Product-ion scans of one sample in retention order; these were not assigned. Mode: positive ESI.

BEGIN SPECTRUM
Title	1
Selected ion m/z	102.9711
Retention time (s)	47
Mass Relative
79.0178 18.2
84.9604 100.0
91.0276 11.7
102.9718 36.2
END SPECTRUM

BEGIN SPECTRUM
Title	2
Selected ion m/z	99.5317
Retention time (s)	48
Mass Relative
79.0181 42.6
87.0061 100.0
88.0235 73.9
97.0248 41.3
END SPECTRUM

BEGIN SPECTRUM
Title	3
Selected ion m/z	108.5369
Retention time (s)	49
Mass Relative
87.0021 39.3
89.9643 100.0
97.0256 33.0
99.8545 9.6
END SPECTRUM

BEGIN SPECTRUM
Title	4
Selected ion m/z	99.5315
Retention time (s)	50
Mass Relative
87.0032 24.5
88.0225 100.0
96.0091 34.8
96.8686 9.1
97.0288 69.5
END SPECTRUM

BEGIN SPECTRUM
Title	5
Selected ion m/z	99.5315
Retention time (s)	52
Mass Relative
79.0195 44.8
82.0199 16.5
88.0225 100.0
97.0289 67.6
END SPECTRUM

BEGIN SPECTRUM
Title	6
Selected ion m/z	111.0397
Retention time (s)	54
Mass Relative
79.0214 39.5
88.0248 90.7
90.5259 78.4
97.0258 24.5
99.5281 100.0
99.7350 9.3
END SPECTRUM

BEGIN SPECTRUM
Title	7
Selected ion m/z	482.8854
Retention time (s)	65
Mass Relative
349.8671 47.8
350.8700 55.7
386.9034 54.9
392.7986 37.5
392.8376 66.4
428.8481 100.0
430.8479 39.9
446.8590 51.0
450.0282 37.2
464.8831 50.6
END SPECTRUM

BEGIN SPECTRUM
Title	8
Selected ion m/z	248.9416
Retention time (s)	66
Mass Relative
170.9257 38.6
191.9452 69.3
194.9035 68.8
201.9386 52.3
203.0244 41.5
203.9097 64.8
212.9146 39.2
222.9243 58.5
230.9284 48.9
248.9401 100.0
END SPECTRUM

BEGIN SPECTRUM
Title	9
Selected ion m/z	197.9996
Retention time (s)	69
Mass Relative
84.9596 46.7
156.9720 18.3
156.9914 19.6
158.0021 20.8
158.9679 13.3
174.9848 72.0
175.0278 19.4
188.9763 15.1
194.9089 19.2
198.0000 100.0
END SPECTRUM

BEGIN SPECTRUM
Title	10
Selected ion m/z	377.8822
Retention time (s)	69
Mass Relative
195.8882 38.1
252.2815 50.6
262.8503 42.8
328.8797 58.8
332.1859 31.8
332.4027 32.7
332.8864 100.0
337.8769 36.5
352.8495 45.6
370.3420 34.3
END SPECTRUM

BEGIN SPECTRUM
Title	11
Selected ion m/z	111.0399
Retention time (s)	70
Mass Relative
87.0004 82.7
88.0233 69.1
97.0327 100.0
99.0148 96.4
108.0218 86.4
END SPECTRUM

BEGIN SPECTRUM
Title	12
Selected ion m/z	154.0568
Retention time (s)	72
Mass Relative
100.9950 23.5
106.9912 23.8
119.0364 24.2
124.9726 4.3
125.0062 14.4
133.9764 28.2
134.0274 15.9
134.9880 21.1
143.0028 14.8
154.0594 100.0
END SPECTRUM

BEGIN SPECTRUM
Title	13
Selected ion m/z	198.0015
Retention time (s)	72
Mass Relative
139.0141 10.7
149.0090 5.3
173.9850 26.5
174.9716 59.5
176.9807 46.8
178.9796 18.8
180.9542 24.9
193.9820 26.7
198.0026 100.0
END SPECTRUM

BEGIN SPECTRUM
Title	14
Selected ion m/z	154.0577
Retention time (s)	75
Mass Relative
96.9919 56.9
97.9577 53.6
98.9769 44.8
106.9910 48.6
124.9732 56.4
125.0035 43.6
126.0532 44.8
132.0349 45.9
133.9799 54.7
154.0549 100.0
END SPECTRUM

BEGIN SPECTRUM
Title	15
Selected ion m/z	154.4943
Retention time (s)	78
Mass Relative
85.9764 11.4
106.9642 50.0
117.9312 57.6
118.9427 39.2
119.8944 35.4
121.9072 12.0
133.9768 100.0
141.0485 62.6
142.9826 77.2
END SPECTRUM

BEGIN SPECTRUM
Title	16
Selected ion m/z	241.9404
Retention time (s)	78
Mass Relative
96.9965 22.8
186.8986 20.7
193.9496 24.3
211.0460 29.6
211.9586 30.5
212.9168 100.0
222.9459 38.9
230.9300 34.1
231.9456 24.9
239.9326 46.4
END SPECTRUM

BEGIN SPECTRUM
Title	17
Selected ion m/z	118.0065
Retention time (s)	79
Mass Relative
100.0362 100.0
115.9998 60.0
END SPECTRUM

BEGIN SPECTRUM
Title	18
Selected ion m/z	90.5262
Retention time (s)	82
Mass Relative
79.0202 27.5
88.0234 100.0
88.5238 25.6
END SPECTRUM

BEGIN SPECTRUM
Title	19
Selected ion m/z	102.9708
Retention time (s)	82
Mass Relative
79.0145 5.7
84.9597 100.0
85.0023 4.8
88.0224 34.0
97.0281 26.0
102.9741 18.6
END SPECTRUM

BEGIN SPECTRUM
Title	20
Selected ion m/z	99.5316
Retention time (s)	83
Mass Relative
79.0196 100.0
88.0253 80.5
96.1312 9.6
97.0306 90.1
END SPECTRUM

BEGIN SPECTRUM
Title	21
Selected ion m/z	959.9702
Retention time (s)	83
Mass Relative
136.0795 5.2
477.7981 2.3
488.8138 3.9
657.9548 2.7
784.5857 2.1
788.1149 3.7
813.0953 4.2
844.5231 4.9
901.9819 3.3
959.9636 100.0
END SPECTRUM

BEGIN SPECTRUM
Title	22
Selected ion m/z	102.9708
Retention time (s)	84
Mass Relative
84.9616 100.0
88.0275 18.1
97.0279 15.7
102.9698 22.4
END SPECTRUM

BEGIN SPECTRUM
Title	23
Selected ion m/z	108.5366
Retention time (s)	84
Mass Relative
87.0088 100.0
89.9614 82.1
90.9436 63.2
END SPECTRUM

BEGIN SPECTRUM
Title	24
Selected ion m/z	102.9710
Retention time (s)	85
Mass Relative
79.0219 9.5
84.9597 100.0
84.9822 11.2
88.0224 12.8
102.9703 71.4
END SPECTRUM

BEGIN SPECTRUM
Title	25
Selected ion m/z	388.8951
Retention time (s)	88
Mass Relative
269.9219 34.6
290.9026 48.4
314.8559 35.9
332.8624 32.0
334.8639 48.4
349.8596 46.1
354.8881 36.7
368.8837 35.2
370.8750 100.0
388.8913 88.0
END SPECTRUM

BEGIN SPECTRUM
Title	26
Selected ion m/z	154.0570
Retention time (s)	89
Mass Relative
85.9613 15.1
111.0424 20.9
116.9785 9.0
124.9754 20.9
124.9986 34.2
126.9930 3.5
132.0437 37.3
141.0471 19.9
144.0004 13.9
154.0568 100.0
END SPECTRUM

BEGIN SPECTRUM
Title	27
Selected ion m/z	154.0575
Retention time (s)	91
Mass Relative
101.9936 14.0
115.9705 29.0
124.9742 23.2
125.0011 16.4
132.0433 24.8
133.9819 12.9
134.9971 20.4
139.0158 12.9
154.0570 100.0
END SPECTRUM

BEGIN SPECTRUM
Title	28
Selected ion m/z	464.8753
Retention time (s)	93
Mass Relative
314.8545 29.8
332.8568 20.8
350.8770 33.4
356.8087 24.0
374.8142 20.9
378.8961 20.5
394.8240 22.1
428.8561 42.7
446.8606 100.0
464.8810 45.1
END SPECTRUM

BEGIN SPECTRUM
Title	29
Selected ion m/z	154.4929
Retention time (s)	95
Mass Relative
81.0267 33.9
105.0357 37.8
107.9519 29.0
115.9680 41.9
118.9433 41.9
126.0659 33.9
133.9765 100.0
136.9550 25.9
141.0470 55.6
152.9603 48.2
END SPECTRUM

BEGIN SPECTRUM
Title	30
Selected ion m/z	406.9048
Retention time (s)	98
Mass Relative
197.9184 37.9
202.9512 43.0
241.9391 48.4
296.8455 53.1
314.8499 37.2
333.8701 36.1
368.8881 81.9
370.8873 100.0
378.8943 57.8
388.8870 98.5
END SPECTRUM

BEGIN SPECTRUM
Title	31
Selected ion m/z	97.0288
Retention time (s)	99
Mass Relative
78.9923 100.0
89.5066 80.2
END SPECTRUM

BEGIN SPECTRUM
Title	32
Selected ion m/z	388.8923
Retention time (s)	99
Mass Relative
245.8681 35.8
316.8503 63.7
329.8795 31.9
346.9134 32.8
368.8979 36.3
369.2002 33.6
370.8861 100.0
372.8944 58.5
386.9122 36.1
388.8887 46.9
END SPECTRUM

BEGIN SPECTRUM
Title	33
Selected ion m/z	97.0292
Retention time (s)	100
Mass Relative
97.0074 100.0
97.0900 15.4
END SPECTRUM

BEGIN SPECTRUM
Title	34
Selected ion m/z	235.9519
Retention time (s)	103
Mass Relative
89.0586 44.7
188.0887 31.6
198.9291 93.8
199.9281 32.0
200.9476 30.5
216.9436 60.4
218.9416 58.2
225.0749 34.9
228.9346 41.8
235.9489 100.0
END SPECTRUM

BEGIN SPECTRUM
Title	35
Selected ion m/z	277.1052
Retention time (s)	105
Mass Relative
100.9916 13.7
180.9514 10.3
213.9160 10.4
216.9436 13.3
221.9252 15.6
230.9288 18.8
234.9479 20.4
248.9479 16.3
252.9630 11.6
277.1057 100.0
END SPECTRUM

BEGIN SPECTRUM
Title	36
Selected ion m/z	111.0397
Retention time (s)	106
Mass Relative
74.9782 32.8
79.0170 45.2
88.0229 100.0
97.0326 68.0
100.0314 39.0
END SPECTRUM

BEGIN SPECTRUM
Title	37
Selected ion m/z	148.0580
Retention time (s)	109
Mass Relative
84.9629 12.6
104.0347 13.5
121.0274 6.4
126.0453 38.5
131.0825 2.7
139.0528 65.5
148.0552 100.0
END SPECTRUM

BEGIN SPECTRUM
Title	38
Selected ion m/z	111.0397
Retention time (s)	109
Mass Relative
75.9480 40.1
89.5034 27.2
90.5236 97.5
97.0300 55.4
98.5140 100.0
END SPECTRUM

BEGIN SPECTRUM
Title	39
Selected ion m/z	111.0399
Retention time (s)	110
Mass Relative
88.0246 38.8
90.5250 33.7
91.0244 31.3
92.5882 4.4
97.0336 11.6
98.5138 100.0
99.5307 42.9
108.5340 37.4
109.5142 32.7
END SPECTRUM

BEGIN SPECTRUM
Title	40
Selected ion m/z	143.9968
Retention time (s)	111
Mass Relative
84.9576 78.1
85.9621 29.9
88.9536 83.7
102.9716 55.6
115.9668 41.6
124.9649 38.2
125.9711 35.3
133.9789 100.0
138.9913 82.9
143.9991 59.0
END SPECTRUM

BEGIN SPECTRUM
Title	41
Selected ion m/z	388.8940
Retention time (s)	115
Mass Relative
274.8966 39.6
292.8992 42.8
299.8517 35.7
310.9169 35.4
332.8677 58.1
352.8722 48.2
368.8822 59.2
370.8794 100.0
372.9050 34.3
388.8947 98.6
END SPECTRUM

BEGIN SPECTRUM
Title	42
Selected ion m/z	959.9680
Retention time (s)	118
Mass Relative
321.1158 4.9
543.7399 3.3
549.4193 6.2
668.6442 8.3
798.7077 4.6
806.9597 6.5
851.8998 5.2
915.1155 3.9
924.6542 4.6
959.9629 100.0
END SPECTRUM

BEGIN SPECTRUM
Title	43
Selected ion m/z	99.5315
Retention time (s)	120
Mass Relative
79.0167 34.2
82.0118 6.6
88.0231 100.0
97.0281 81.8
END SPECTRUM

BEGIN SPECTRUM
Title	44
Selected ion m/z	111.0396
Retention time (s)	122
Mass Relative
85.9637 20.8
89.5081 28.6
90.5280 27.5
91.0286 22.7
98.5116 100.0
END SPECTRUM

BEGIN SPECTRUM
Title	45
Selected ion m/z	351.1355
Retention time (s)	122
Mass Relative
237.0381 27.8
263.0777 42.5
280.8463 23.0
300.9067 24.1
314.8583 20.8
320.3904 21.1
335.3808 24.3
344.1593 27.8
349.1968 31.3
351.1335 100.0
END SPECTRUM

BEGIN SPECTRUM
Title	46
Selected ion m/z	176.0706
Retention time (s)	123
Mass Relative
119.0346 4.3
132.0413 12.5
138.9614 6.6
140.9632 6.9
148.0552 4.1
154.0555 18.7
156.9747 16.9
157.9734 4.5
158.9673 8.0
176.0711 100.0
END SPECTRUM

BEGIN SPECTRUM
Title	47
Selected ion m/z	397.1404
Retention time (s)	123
Mass Relative
193.9442 12.5
219.0532 10.3
263.0765 12.7
307.1060 19.0
308.1064 9.4
312.9142 9.7
346.8756 11.6
351.1290 100.0
356.8703 12.2
386.0184 10.3
END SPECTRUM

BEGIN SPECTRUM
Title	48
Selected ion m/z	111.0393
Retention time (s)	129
Mass Relative
79.0182 59.7
81.9374 31.0
88.0230 61.4
91.0312 32.1
97.0290 100.0
100.0320 25.5
109.0378 9.3
END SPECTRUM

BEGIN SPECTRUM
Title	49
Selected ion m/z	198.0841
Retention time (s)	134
Mass Relative
145.0552 9.0
146.0595 2.8
153.0499 3.4
154.0581 8.4
167.0632 3.6
174.9824 12.3
176.0691 17.1
178.0432 3.3
179.9930 2.8
198.0838 100.0
END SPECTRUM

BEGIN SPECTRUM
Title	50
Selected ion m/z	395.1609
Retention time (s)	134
Mass Relative
244.9235 17.4
262.8484 13.6
263.0811 22.0
274.8980 12.4
303.3529 12.4
351.1317 19.2
356.8863 26.2
367.8616 13.3
392.9144 12.4
395.1653 100.0
END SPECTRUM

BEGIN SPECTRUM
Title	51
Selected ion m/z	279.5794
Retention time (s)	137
Mass Relative
98.9763 12.7
153.0561 17.4
185.0813 14.1
212.9297 13.5
230.9303 13.1
232.0567 17.9
242.9032 16.4
259.0677 79.3
268.0696 100.0
269.0702 18.3
END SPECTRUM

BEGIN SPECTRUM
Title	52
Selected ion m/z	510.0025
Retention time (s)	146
Mass Relative
259.9334 15.5
370.9684 16.7
387.8534 15.0
409.3381 16.5
438.8084 17.1
451.4815 28.1
452.1411 18.5
454.8788 17.0
498.4933 72.2
507.4945 100.0
END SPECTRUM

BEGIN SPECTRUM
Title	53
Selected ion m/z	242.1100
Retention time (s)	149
Mass Relative
145.0595 2.3
167.0661 2.8
174.0699 2.9
176.0712 3.0
183.0790 1.9
198.0837 3.1
211.0902 2.0
219.0516 4.1
220.0985 10.2
242.1094 100.0
END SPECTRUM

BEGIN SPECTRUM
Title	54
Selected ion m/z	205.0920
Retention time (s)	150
Mass Relative
137.1790 5.5
143.9849 6.4
145.0219 6.0
152.0554 6.3
161.0631 13.2
162.0690 7.9
170.9670 6.8
177.0697 8.4
183.0798 19.0
205.0901 100.0
END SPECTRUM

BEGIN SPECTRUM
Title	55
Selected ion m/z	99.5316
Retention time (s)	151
Mass Relative
79.0186 46.2
80.9955 10.1
88.0239 100.0
97.0289 22.4
END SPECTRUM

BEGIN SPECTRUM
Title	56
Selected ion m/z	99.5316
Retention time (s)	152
Mass Relative
79.0134 14.7
84.9637 25.9
88.0228 100.0
92.1068 11.0
95.9702 20.4
97.0283 50.5
END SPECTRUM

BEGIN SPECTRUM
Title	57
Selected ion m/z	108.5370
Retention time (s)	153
Mass Relative
87.0025 91.1
90.9460 66.1
97.0300 100.0
END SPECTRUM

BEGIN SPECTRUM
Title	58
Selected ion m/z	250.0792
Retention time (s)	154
Mass Relative
87.0480 9.6
97.0268 9.4
107.0499 28.8
182.9948 14.6
193.0597 23.3
201.0050 9.9
219.0175 14.6
221.0459 9.8
237.0314 14.9
250.0772 100.0
END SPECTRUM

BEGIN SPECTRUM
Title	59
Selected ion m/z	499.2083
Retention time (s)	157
Mass Relative
138.0638 29.5
234.9687 29.5
254.8710 28.9
273.1128 28.0
285.8900 28.0
440.1826 33.2
453.1971 100.0
479.2532 38.2
497.2765 41.5
499.2047 44.3
END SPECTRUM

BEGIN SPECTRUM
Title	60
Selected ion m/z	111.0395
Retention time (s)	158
Mass Relative
87.0017 32.2
88.0230 100.0
92.9474 21.8
97.0283 34.9
99.0120 62.7
100.0328 78.9
100.9968 13.4
101.9730 24.8
107.8632 11.1
END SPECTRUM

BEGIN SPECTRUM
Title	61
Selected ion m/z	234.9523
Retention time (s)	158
Mass Relative
82.1164 2.5
102.9697 8.7
175.0776 10.0
182.9271 4.3
198.9333 40.7
202.9571 13.6
216.9440 30.9
219.0509 6.9
224.0828 9.6
234.9510 100.0
END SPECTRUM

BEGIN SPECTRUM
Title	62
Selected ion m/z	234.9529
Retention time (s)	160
Mass Relative
146.0188 6.6
172.0277 8.0
181.0451 6.3
198.9367 6.1
207.0483 8.7
215.0281 6.3
216.9406 13.7
217.9416 6.4
225.0038 6.4
234.9529 100.0
END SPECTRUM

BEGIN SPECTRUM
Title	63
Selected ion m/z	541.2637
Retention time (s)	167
Mass Relative
289.0758 1.7
357.0559 1.8
480.4859 4.2
498.4936 13.0
498.9993 2.5
505.4835 2.0
507.5032 8.5
507.9991 2.0
510.0034 2.3
541.2639 100.0
END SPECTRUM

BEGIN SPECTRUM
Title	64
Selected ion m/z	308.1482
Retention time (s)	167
Mass Relative
181.0533 22.6
242.9001 38.7
261.0220 34.7
284.1190 31.6
286.1382 33.7
287.0885 22.6
291.0365 20.0
297.8964 20.5
298.9116 21.2
308.1514 100.0
END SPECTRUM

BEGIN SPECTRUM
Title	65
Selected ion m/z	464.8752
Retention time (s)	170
Mass Relative
350.8806 22.3
368.8815 30.9
370.8775 28.4
374.8223 17.7
386.9006 40.0
392.8353 23.9
428.8561 100.0
446.8574 71.1
447.8782 19.6
464.8716 43.6
END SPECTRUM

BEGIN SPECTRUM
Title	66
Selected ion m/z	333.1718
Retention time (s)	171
Mass Relative
175.0753 17.5
214.0564 15.4
223.0499 16.0
267.1141 15.2
278.0959 17.5
278.9041 21.7
295.9244 18.2
296.9023 17.3
306.9024 17.9
333.1723 100.0
END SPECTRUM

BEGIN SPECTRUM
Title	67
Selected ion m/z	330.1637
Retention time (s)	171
Mass Relative
174.0741 10.1
233.0697 12.7
276.9177 18.8
286.1382 10.9
294.9188 47.0
301.9088 17.2
311.0918 12.7
311.1260 13.8
312.9250 30.2
330.1624 100.0
END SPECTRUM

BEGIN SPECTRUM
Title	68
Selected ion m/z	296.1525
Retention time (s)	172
Mass Relative
89.0615 2.5
131.0324 2.6
155.0340 2.3
193.0765 2.8
198.0852 2.6
204.7976 3.2
250.8822 3.3
263.1362 2.4
294.1438 4.6
296.1520 100.0
END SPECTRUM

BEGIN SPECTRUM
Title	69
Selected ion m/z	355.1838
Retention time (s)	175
Mass Relative
91.0541 14.6
254.1407 13.0
290.8950 17.0
293.1165 20.7
308.9084 14.3
321.3228 12.8
331.0424 14.1
332.4004 13.2
353.2676 13.4
355.1830 100.0
END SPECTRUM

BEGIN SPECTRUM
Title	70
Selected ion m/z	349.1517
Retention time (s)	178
Mass Relative
191.0253 25.2
219.1021 20.2
270.9138 32.2
290.8872 20.4
295.1983 32.4
310.8579 20.2
314.8810 29.8
326.1485 100.0
326.9222 32.0
328.8735 19.6
END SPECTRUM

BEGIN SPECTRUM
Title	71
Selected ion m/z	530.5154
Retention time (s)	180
Mass Relative
341.9378 39.1
420.1154 64.0
428.8443 42.2
443.6513 43.0
498.4900 94.2
507.4878 100.0
508.0088 77.9
510.0040 52.3
511.0091 45.3
528.5233 42.2
END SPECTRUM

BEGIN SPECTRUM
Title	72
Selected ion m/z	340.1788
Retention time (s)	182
Mass Relative
202.9499 3.9
233.9777 2.9
255.0730 4.1
263.8919 3.4
274.8915 4.1
294.8979 3.0
316.1623 3.3
319.9093 3.3
338.1727 8.9
340.1783 100.0
END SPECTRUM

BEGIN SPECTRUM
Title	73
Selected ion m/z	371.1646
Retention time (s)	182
Mass Relative
277.0956 41.6
291.2151 20.6
321.1217 26.0
338.8920 18.4
348.1646 100.0
348.6661 45.1
349.1630 23.5
354.8902 19.7
362.8717 17.3
369.1899 21.1
END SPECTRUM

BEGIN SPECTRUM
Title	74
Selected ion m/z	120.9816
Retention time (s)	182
Mass Relative
78.9805 4.4
84.9587 100.0
97.0306 4.5
102.9696 50.4
120.9794 26.6
END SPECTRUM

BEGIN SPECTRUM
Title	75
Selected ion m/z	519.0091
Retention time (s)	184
Mass Relative
277.0489 20.1
398.1190 27.1
433.3593 17.4
443.8028 18.9
448.3718 15.7
480.4893 17.7
496.1639 16.9
498.4969 50.2
507.5051 100.0
508.0055 21.8
END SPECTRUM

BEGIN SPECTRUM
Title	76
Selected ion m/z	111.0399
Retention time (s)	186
Mass Relative
79.0182 100.0
91.0268 33.0
97.0287 35.3
END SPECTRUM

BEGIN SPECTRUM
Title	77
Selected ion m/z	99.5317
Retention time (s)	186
Mass Relative
79.0165 44.6
88.0259 24.6
97.0059 19.4
97.0301 100.0
END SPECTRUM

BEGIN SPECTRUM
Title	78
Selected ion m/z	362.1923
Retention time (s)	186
Mass Relative
90.0610 4.3
133.0875 6.5
193.0636 4.6
290.8716 4.0
327.8858 3.9
332.8918 4.6
337.1690 4.2
359.1799 3.3
360.1821 4.9
362.1922 100.0
END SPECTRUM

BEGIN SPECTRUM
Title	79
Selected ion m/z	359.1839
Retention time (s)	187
Mass Relative
89.0627 34.0
121.0077 20.5
133.0870 27.9
249.9077 21.4
271.9213 19.8
283.1737 28.2
328.3819 29.4
338.9110 21.5
339.9175 19.8
359.1847 100.0
END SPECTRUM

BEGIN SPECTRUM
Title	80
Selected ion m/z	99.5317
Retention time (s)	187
Mass Relative
78.9967 7.2
79.0202 15.0
87.9256 7.8
88.0223 100.0
97.0057 8.4
97.0282 56.2
END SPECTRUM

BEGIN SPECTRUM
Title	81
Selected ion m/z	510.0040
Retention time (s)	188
Mass Relative
321.9263 21.0
334.8771 15.2
350.9773 18.3
411.8018 16.8
433.9382 29.8
440.6777 18.0
451.5017 25.4
498.4935 61.1
507.5006 100.0
508.0095 21.5
END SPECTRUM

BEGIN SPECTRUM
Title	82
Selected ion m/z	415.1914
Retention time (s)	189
Mass Relative
189.0457 7.9
207.0545 21.9
233.0723 19.3
251.0816 32.3
277.0968 15.7
348.1639 9.9
368.9028 7.9
392.1891 100.0
392.6856 57.0
393.1901 24.4
END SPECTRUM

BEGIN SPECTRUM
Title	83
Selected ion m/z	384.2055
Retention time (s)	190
Mass Relative
133.0855 1.9
188.1028 3.5
219.0847 1.8
239.1490 2.0
336.8781 1.9
342.8666 2.2
373.7128 3.3
381.7036 5.9
382.1996 5.9
384.2062 100.0
END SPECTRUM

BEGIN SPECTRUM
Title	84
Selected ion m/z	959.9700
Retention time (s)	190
Mass Relative
204.0807 8.1
636.8593 8.3
708.3303 5.5
767.7073 5.5
785.3073 6.6
802.6669 11.3
852.0507 6.4
853.3239 10.7
940.9925 5.9
959.9666 100.0
END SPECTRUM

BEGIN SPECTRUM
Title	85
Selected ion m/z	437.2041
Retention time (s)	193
Mass Relative
207.0555 10.7
233.0701 22.2
251.0867 14.7
277.0918 12.3
279.0987 8.4
392.1861 8.8
403.7117 13.5
414.2006 100.0
414.7013 40.4
416.1926 9.1
END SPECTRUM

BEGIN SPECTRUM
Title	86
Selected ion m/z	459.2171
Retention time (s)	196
Mass Relative
189.0445 12.1
207.0531 10.3
233.0724 7.3
251.0806 19.8
277.0975 9.6
425.2231 17.3
425.7271 7.5
436.2128 100.0
436.7158 24.4
437.2193 11.5
END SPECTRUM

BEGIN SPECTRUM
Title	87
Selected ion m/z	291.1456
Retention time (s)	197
Mass Relative
181.0522 20.0
202.1099 15.0
222.8885 17.7
233.0691 28.1
249.1107 16.2
251.0865 18.2
270.1010 15.4
277.0987 17.4
289.1259 27.1
291.1452 100.0
END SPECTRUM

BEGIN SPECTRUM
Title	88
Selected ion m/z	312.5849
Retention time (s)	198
Mass Relative
181.0506 100.0
182.0504 41.6
237.0298 21.7
258.9118 20.3
276.9098 31.0
277.9083 19.9
291.9014 30.6
294.9171 71.4
301.0769 55.7
311.0750 27.7
END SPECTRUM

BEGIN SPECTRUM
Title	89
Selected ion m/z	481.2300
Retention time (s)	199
Mass Relative
189.0436 13.6
207.0544 26.5
251.0798 27.7
277.0988 12.8
447.2340 13.3
450.2434 17.1
458.2268 100.0
458.7235 51.4
459.2380 14.7
464.8755 11.9
END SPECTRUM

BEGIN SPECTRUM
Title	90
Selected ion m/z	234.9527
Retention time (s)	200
Mass Relative
155.9177 10.5
174.0294 9.1
177.1460 9.0
182.9282 10.3
198.9291 10.9
207.0569 14.1
215.0968 8.9
216.9409 40.3
232.9059 8.4
234.9545 100.0
END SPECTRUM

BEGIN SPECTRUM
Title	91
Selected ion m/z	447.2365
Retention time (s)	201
Mass Relative
89.0602 62.9
133.0864 100.0
155.0990 10.4
177.1110 73.2
199.1238 15.4
221.1392 44.0
243.1522 11.0
283.1714 11.3
397.2409 9.8
447.2361 16.9
END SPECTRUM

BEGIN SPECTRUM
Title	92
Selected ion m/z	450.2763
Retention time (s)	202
Mass Relative
89.0603 70.5
133.0865 100.0
155.1002 11.1
175.0923 6.8
177.1115 51.9
199.1254 8.5
221.1389 18.7
239.1550 6.7
283.1729 11.6
327.2013 10.5
END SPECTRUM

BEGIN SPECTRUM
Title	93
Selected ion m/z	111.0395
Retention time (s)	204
Mass Relative
87.0068 100.0
91.0254 84.5
END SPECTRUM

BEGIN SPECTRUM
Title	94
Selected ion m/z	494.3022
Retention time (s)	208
Mass Relative
89.0604 100.0
102.0677 12.2
131.0698 11.7
133.0857 96.7
155.1002 13.5
177.1130 56.9
221.1357 24.1
232.9326 11.1
283.1751 14.5
327.2062 10.6
END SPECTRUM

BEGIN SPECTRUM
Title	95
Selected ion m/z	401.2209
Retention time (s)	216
Mass Relative
89.0610 82.7
133.0860 100.0
134.0929 29.5
152.0589 19.1
177.1129 47.4
181.0444 20.5
201.7653 14.7
233.0684 17.5
265.1708 15.5
283.1753 28.6
END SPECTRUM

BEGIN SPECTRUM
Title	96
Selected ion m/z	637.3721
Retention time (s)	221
Mass Relative
89.0606 100.0
133.0888 94.8
165.0590 32.0
177.1117 68.8
178.1146 32.3
412.8364 36.9
480.3111 39.9
596.7571 32.3
635.3882 34.4
637.3763 38.0
END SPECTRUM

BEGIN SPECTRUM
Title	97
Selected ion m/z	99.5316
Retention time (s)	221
Mass Relative
80.9929 100.0
97.0279 76.6
END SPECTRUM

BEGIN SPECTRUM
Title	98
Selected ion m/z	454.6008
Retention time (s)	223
Mass Relative
89.0604 57.2
102.0683 17.4
133.0865 100.0
146.0919 8.9
155.1008 8.9
177.1131 52.2
221.1390 15.0
283.1789 18.5
327.2044 11.9
437.2336 9.4
END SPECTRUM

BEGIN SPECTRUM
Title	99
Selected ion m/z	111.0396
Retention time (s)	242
Mass Relative
74.9729 98.9
88.0241 18.9
97.1340 38.9
99.8996 21.1
111.0397 100.0
END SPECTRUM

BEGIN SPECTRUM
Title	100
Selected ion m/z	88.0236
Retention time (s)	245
Mass Relative
79.0186 100.0
88.0249 35.4
END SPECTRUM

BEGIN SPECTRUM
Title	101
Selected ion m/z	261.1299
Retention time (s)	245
Mass Relative
193.9171 4.6
197.1219 3.1
202.9474 3.3
212.9235 1.5
225.9144 4.3
242.2436 2.8
242.9482 5.3
254.1397 3.6
259.0914 3.1
261.1276 100.0
END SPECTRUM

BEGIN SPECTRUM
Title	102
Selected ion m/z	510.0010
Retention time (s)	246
Mass Relative
89.0586 16.1
133.0854 100.0
177.1118 41.4
265.1619 12.3
387.7691 12.0
498.4930 35.4
498.9974 13.9
507.5020 76.2
507.8191 10.6
507.9925 32.6
END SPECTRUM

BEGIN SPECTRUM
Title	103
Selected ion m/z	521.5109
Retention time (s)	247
Mass Relative
177.1126 18.9
294.9209 12.3
322.0815 13.1
342.9180 14.7
348.9806 12.1
419.2154 13.5
498.4971 33.4
498.9876 20.5
507.4970 100.0
519.2924 13.8
END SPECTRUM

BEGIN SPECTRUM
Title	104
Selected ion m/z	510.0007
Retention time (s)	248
Mass Relative
147.1009 13.3
151.0981 12.5
321.9306 17.2
395.4815 20.5
485.5751 15.2
494.4204 17.8
498.4855 34.7
507.4987 100.0
507.8071 15.3
507.9991 21.6
END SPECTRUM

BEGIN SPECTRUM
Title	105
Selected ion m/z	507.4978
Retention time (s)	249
Mass Relative
233.0652 39.6
251.0770 26.8
277.0943 56.4
336.3261 32.0
380.3200 28.4
433.9484 26.4
454.9315 25.2
480.4713 35.8
498.4970 50.1
507.4994 100.0
END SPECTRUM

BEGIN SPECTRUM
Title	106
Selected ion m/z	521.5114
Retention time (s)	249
Mass Relative
103.0758 24.1
207.0519 15.1
277.0941 14.2
322.8799 16.2
431.9471 16.0
498.4991 35.5
507.4958 100.0
509.9888 14.1
516.5056 14.5
519.8083 14.5
END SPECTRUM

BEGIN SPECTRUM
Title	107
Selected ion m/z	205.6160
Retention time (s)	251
Mass Relative
97.9919 36.8
133.0981 28.9
152.9653 26.8
170.0145 23.4
185.9707 21.3
192.1080 57.3
194.1045 11.3
196.0755 46.9
198.9157 16.3
203.1120 100.0
END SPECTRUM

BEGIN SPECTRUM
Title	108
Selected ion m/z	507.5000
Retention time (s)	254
Mass Relative
291.1543 12.3
387.8948 12.2
395.9902 13.9
408.8293 11.7
453.9497 14.2
462.1439 11.6
488.8162 25.1
498.3810 13.7
498.4919 34.0
507.4991 100.0
END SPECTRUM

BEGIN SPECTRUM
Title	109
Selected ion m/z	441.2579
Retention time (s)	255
Mass Relative
117.0920 100.0
147.1011 83.6
161.1162 90.2
162.1113 92.6
177.0543 90.2
191.1336 84.4
264.1160 91.8
346.8824 88.6
360.8694 94.3
438.7557 83.6
END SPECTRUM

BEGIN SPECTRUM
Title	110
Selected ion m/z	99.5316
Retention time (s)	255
Mass Relative
79.0186 28.0
88.0231 35.9
97.0289 100.0
END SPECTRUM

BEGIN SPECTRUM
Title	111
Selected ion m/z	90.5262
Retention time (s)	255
Mass Relative
79.0168 28.4
88.0232 100.0
88.5219 27.9
END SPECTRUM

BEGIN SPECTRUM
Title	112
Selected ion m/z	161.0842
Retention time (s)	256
Mass Relative
84.9589 100.0
102.9684 38.0
118.0438 50.0
123.0614 61.1
123.8615 41.5
125.9603 32.9
138.0260 84.2
143.9980 60.3
152.0779 81.2
154.9960 33.8
END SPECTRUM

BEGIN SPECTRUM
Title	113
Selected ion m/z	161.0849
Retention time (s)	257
Mass Relative
84.9587 77.8
113.9629 29.0
125.9901 44.4
126.9914 18.4
138.9901 19.3
141.9585 32.4
143.8718 31.0
143.9956 100.0
150.8842 6.4
150.9578 29.5
END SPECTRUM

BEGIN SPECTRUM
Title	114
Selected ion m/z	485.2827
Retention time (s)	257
Mass Relative
103.0736 28.2
165.0592 14.4
310.9146 16.5
335.8342 20.2
356.8018 15.1
368.8781 14.0
411.1595 14.3
464.8722 21.6
465.8795 17.0
485.2815 100.0
END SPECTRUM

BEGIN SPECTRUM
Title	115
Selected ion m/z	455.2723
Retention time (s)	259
Mass Relative
184.9414 24.4
294.8738 30.9
311.8761 24.9
326.0408 25.1
357.8656 23.3
374.3817 26.4
444.3256 23.3
453.1908 37.8
453.2177 28.0
455.2715 100.0
END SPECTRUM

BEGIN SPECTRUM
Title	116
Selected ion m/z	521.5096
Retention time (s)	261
Mass Relative
256.8834 24.5
422.1153 27.4
453.9536 26.7
464.8264 26.0
498.4918 41.2
498.9901 37.4
507.5000 100.0
516.4947 31.9
518.2990 36.1
519.3168 31.8
END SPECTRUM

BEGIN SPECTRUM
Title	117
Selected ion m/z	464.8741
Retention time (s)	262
Mass Relative
253.9150 38.5
254.8546 33.2
332.8575 34.0
375.8140 43.5
394.8294 39.0
411.8431 37.9
428.8531 70.3
446.8595 100.0
448.8531 34.0
464.8745 40.3
END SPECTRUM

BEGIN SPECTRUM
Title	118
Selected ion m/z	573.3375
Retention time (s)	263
Mass Relative
117.0954 48.4
133.0846 63.8
219.1439 63.0
261.0503 40.9
345.3226 49.2
396.8356 47.6
426.8429 46.5
567.9521 42.9
570.8242 61.4
573.3459 100.0
END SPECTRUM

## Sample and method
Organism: Homo sapiens
Mass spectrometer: maXis
Extract: ethanol-water 1:1
Clinical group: healthy
Material: facial skin swab
Method: C18 reverse phase, ESI positive, maXis
Title: Shiseido skin samples
Tags: skin, beauty products
Repository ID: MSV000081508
